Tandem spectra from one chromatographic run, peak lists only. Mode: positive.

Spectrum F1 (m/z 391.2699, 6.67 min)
60.0225:384 93.0686:335 135.0825:335 146.0917:356 149.0242:580 159.1149:377 161.1347:384 171.1204:412 185.8319:384 202.1278:328 207.0984:321 253.1952:601 265.1515:363 289.1389:328 357.0800:328 374.8559:370 389.2248:524 389.2667:999

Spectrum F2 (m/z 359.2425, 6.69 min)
109.0985:104 151.0746:58 175.0637:80 179.1080:67 189.0916:58 192.1161:67 195.1051:64 231.1342:665 232.1349:219 272.1714:999 273.1721:115 287.1588:80 295.1654:72 306.7155:61 315.1558:69 318.0101:62 341.2022:86 357.1993:171

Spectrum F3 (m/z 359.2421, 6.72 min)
132.9650:27 191.0980:51 192.1123:46 195.0944:34 205.1170:30 217.1156:29 229.0801:31 231.1329:418 232.1343:117 235.1278:60 272.1727:999 273.1767:135 289.1753:40 290.1809:40 313.1732:43 320.2289:30 341.2034:27 357.1997:28

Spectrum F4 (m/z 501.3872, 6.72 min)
137.0932:982 148.1170:999 149.0875:783 160.0779:733 199.0412:750 199.0721:750 229.0741:733 247.1072:766 249.1356:733 287.1220:682 296.1047:716 318.1310:750 326.0032:816 367.2877:733 414.1255:766 456.2050:783 461.2222:766 499.2656:982

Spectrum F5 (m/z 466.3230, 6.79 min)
123.0652:532 129.0717:606 187.0712:553 214.9946:638 217.0482:542 221.0869:542 221.1609:521 231.1422:532 301.2098:999 326.1218:680 347.1199:563 359.2269:532 461.3461:659 463.2951:649 463.7831:903 464.2577:553 464.3006:670 464.7081:574

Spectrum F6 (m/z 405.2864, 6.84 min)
155.0915:576 163.0051:528 179.9460:500 187.1207:548 197.0504:500 211.0678:586 251.1616:759 255.1982:471 279.1956:864 289.1431:538 301.1442:576 329.2320:500 335.1448:490 336.2278:480 340.1992:480 355.2563:576 403.2368:596 403.2774:999

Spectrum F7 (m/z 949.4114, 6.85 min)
109.0220:86 141.0518:114 195.0091:123 226.9509:86 247.0955:126 281.0511:73 286.0803:107 335.0561:416 336.0522:127 337.0526:100 343.0539:73 362.1878:76 559.3094:81 595.8101:73 613.1168:999 614.1255:546 615.1205:259 616.1165:104

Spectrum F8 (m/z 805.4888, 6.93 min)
155.0678:338 323.1841:319 349.1953:450 351.2068:267 405.2222:363 406.2415:298 449.2121:295 522.2718:313 533.2687:999 534.2717:633 535.2692:279 573.2977:313 629.3262:307 645.3233:354 646.3242:310 659.3478:261 771.4308:478 803.4122:323

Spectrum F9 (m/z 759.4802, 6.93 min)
198.0481:189 299.1951:847 300.2011:332 323.1792:178 335.1787:416 350.2079:224 391.2079:400 481.3224:354 482.3221:295 507.2565:211 510.2426:198 519.2545:999 520.2534:317 521.2628:227 559.2860:315 725.4197:183 726.4220:187 757.4352:279

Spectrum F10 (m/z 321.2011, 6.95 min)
111.1118:362 119.0859:319 128.0592:423 131.0821:319 133.1028:337 137.0930:466 148.1266:325 159.1164:779 161.1311:588 242.1946:325 255.1758:999 273.1861:552 277.1768:362 278.2174:631 299.6907:398 301.2166:392 319.1521:386 319.2229:521

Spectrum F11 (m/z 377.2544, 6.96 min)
94.0793:98 101.0034:102 137.9731:104 175.7939:104 194.0216:108 195.0292:112 229.1130:96 241.1909:147 262.0692:98 262.1079:96 299.1053:102 299.1966:999 300.1961:241 311.8186:102 321.1707:112 331.2562:139 339.1862:110 375.2068:112

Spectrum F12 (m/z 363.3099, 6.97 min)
149.8445:69 171.0269:112 185.1246:99 194.0873:84 223.1992:69 234.1448:89 259.2036:73 273.2180:73 278.0290:75 286.3065:421 287.3216:132 291.1157:69 301.2231:80 315.1623:999 316.1673:311 333.1752:185 343.2192:88 361.2309:124

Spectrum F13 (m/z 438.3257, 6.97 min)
117.0705:135 185.0809:161 198.0874:158 269.1711:276 298.1744:485 309.2024:243 315.1624:217 316.1625:211 320.1982:155 322.2198:122 350.2063:999 351.2064:257 359.2122:124 363.2820:166 381.2764:119 420.2864:471 421.2924:310 423.3357:125

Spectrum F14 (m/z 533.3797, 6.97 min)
211.0558:261 251.0496:252 258.2720:265 315.1902:999 316.2008:296 319.1582:256 346.2425:301 369.2281:336 387.2463:318 390.2309:309 417.3046:247 431.2415:902 453.3363:332 471.3454:557 486.3323:252 489.3539:680 505.3621:327 531.3956:473

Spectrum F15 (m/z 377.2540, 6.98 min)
100.9989:110 109.0967:140 126.0440:117 185.1300:124 222.0351:143 231.0910:113 249.1454:122 259.2138:122 286.2192:113 289.1122:110 299.1966:999 300.2032:283 301.1990:122 323.1100:127 339.2097:117 363.2447:124 369.2399:117 375.2207:145

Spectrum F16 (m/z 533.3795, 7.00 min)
138.0255:376 201.1275:260 279.1151:248 304.1940:363 315.1897:669 316.1940:293 345.2341:310 369.2322:297 397.2652:368 399.2902:285 431.2368:933 445.3313:318 459.2737:293 471.3408:822 489.3491:999 490.3555:458 515.3405:372 531.3740:508

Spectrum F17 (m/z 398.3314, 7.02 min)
105.0672:829 122.0954:858 123.1007:184 137.1274:159 161.1341:188 197.0736:222 234.1446:204 259.2046:173 260.1996:159 274.1798:656 275.1805:241 276.1895:216 277.2108:250 321.1779:999 322.1782:604 323.2042:186 380.2925:747 396.2817:275

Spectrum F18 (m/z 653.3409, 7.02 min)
148.9879:454 159.1224:454 165.1283:490 257.1152:445 278.1051:563 315.1607:853 352.1365:445 363.2671:463 370.1427:463 418.1451:454 477.1951:454 565.2766:999 575.2689:509 593.2820:481 598.3033:445 637.2679:672 637.3177:563 651.3401:509

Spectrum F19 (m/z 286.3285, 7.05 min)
98.1021:128 123.1225:113 140.1017:121 177.0947:121 187.1418:113 196.9770:108 212.8927:113 217.1595:111 220.9372:143 225.2135:113 228.1230:163 250.2205:121 258.1398:121 268.2980:192 271.1358:108 274.1395:138 284.2886:316 284.3274:999

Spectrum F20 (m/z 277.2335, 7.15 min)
107.0850:411 121.0973:725 125.0951:348 129.0741:279 133.0992:387 135.1127:387 149.0950:460 153.0555:284 159.1143:333 161.1287:401 163.1461:548 175.1135:352 193.1218:416 241.1903:357 245.2179:441 259.2325:441 263.2401:357 275.1963:999

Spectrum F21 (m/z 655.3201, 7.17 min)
173.0944:117 225.1628:121 503.2106:123 505.2266:139 535.2361:230 564.2847:119 567.2435:123 575.2661:240 576.2733:143 577.2448:433 578.2422:179 579.2537:117 593.2662:177 594.2725:141 637.2641:254 638.2637:123 639.2771:141 653.2932:999

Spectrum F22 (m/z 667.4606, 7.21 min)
123.1669:112 151.1115:94 199.1481:94 201.1304:96 203.0714:92 226.0419:85 273.1081:86 288.0673:88 289.1865:96 337.1036:107 345.2010:999 346.2045:360 369.1869:99 451.1944:85 481.3388:88 491.2005:86 524.2392:94 605.2465:90

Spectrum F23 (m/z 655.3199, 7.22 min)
213.0960:159 279.1813:154 291.1898:195 345.1986:233 472.2292:162 491.2076:189 567.3141:209 575.2692:176 577.2415:431 577.3112:176 578.2418:371 579.2383:228 605.2382:327 622.3009:165 637.2587:722 638.2668:371 653.2903:999 653.4039:318

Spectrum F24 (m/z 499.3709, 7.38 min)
91.0577:93 109.1014:117 141.0717:78 175.1440:82 205.1185:79 209.1448:81 214.1685:84 215.1390:122 267.1948:104 270.1930:87 281.1838:85 328.8773:90 352.1328:79 374.9639:78 381.2742:113 459.3434:999 460.3495:340 461.3564:102

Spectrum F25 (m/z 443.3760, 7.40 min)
123.1204:445 149.0681:452 149.1349:488 175.1060:569 179.0679:897 180.0719:722 201.1600:641 266.0930:554 338.2057:780 362.2386:488 365.2848:656 383.2923:554 399.3239:561 401.3268:532 425.3458:620 427.3460:488 440.3143:999 441.3221:488

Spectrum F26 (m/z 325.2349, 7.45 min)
123.1181:630 124.9894:571 132.0874:702 142.0757:500 171.0864:559 180.0388:500 193.0968:583 195.1210:547 201.0539:547 202.1277:630 204.1503:571 237.1630:571 263.1923:642 287.1589:500 303.2329:761 307.2631:714 323.1166:571 323.2251:999

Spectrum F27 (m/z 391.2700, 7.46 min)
129.0716:308 131.0851:335 155.0810:288 165.0760:288 172.0171:355 191.1216:302 221.1726:322 262.1736:999 279.1913:295 279.3143:302 294.2000:362 333.2043:315 334.2042:302 345.1707:362 358.3182:355 375.3066:322 389.2314:329 389.2627:530

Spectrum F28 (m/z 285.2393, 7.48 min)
97.0582:473 107.0811:547 119.0795:452 128.0562:495 129.0626:526 132.0874:800 143.0906:557 151.0453:621 162.0987:473 173.1336:999 175.1718:505 183.1159:452 185.1325:452 201.1627:684 241.1923:863 267.2087:705 269.2972:526 283.1797:547

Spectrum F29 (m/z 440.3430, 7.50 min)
185.0799:999 186.0831:129 198.0882:251 199.0903:72 212.1041:132 217.0690:161 226.1172:69 240.1331:85 268.1638:199 269.1739:739 270.1798:78 284.1618:183 286.1764:369 298.1756:434 301.1624:124 312.1932:69 422.3013:519 423.3026:114

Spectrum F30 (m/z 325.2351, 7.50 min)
75.0318:105 91.0539:118 111.0385:110 114.9695:100 137.0630:108 202.0826:126 205.0687:157 214.0590:147 224.0324:110 249.1910:108 254.7177:105 263.2308:110 277.1003:102 277.1782:160 294.2787:102 300.1510:136 319.1864:115 323.1945:999

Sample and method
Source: Cyanobacteria
Instrument: maXis
Preparation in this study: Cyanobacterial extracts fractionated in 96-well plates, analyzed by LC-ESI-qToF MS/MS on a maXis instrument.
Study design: A library of chromatographic fractions from cyanobacteria collections was profiled by LC-MS/MS for molecular networking and natural product discovery. Runs are plate-well fractions plus DMSO and solvent blanks; no treatment comparison is designed.
Method: LC-ESI-qToF MS/MS, maXis
Data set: Cyanobacteria
